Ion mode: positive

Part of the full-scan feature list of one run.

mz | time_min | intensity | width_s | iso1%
186.972 | 0.14 | 2.1e2 | 6 | -
186.979 | 0.21 | 2.0e2 | 3 | -
186.979 | 0.52 | 1.9e2 | 4 | -
186.975 | 0.57 | 2.2e2 | 6 | -
432.855 | 0.70 | 1.8e2 | 5 | -
128.020 | 0.72 | 2.1e2 | 7 | -
312.919 | 0.73 | 2.0e2 | 6 | 35
686.812 | 0.73 | 1.8e2 | 4 | 56
151.036 | 0.73 | 1.8e2 | 6 | -
572.833 | 0.74 | 7.4e2 | 5 | 41
556.855 | 0.74 | 2.6e2 | 4 | 56
414.880 | 0.74 | 2.1e2 | 5 | 44
458.850 | 0.74 | 2.0e3 | 5 | 27
474.828 | 0.74 | 1.7e3 | 5 | 12
344.870 | 0.74 | 1.3e3 | 5 | 8
588.810 | 0.74 | 1.3e3 | 4 | 29
328.893 | 0.74 | 7.9e2 | 4 | 21
442.875 | 0.74 | 7.6e2 | 5 | 34
604.785 | 0.74 | 6.4e2 | 5 | -
199.940 | 0.74 | 5.2e2 | 5 | -
718.768 | 0.74 | 3.8e2 | 5 | 47
702.791 | 0.74 | 3.2e2 | 4 | 49
478.825 | 0.74 | 2.1e2 | 5 | -
606.812 | 0.74 | 1.9e2 | 4 | -
462.847 | 0.74 | 1.9e2 | 5 | -
734.751 | 0.74 | 1.7e2 | 3 | 48
198.931 | 0.75 | 1.6e3 | 4 | -
110.001 | 0.75 | 1.0e3 | 6 | -
125.982 | 0.75 | 8.9e2 | 6 | -
200.937 | 0.75 | 5.3e2 | 5 | -
112.007 | 0.75 | 4.5e2 | 6 | -
239.966 | 0.75 | 3.4e2 | 6 | -
146.166 | 0.75 | 2.1e2 | 4 | -
216.950 | 0.75 | 2.0e2 | 6 | -
398.905 | 0.75 | 1.9e2 | 5 | -
596.793 | 0.75 | 1.8e2 | 3 | -
215.923 | 0.75 | 1.7e2 | 6 | -
110.318 | 0.75 | 1.7e2 | 4 | -
214.908 | 0.76 | 1.9e3 | 5 | -
182.960 | 0.76 | 8.6e2 | 5 | -
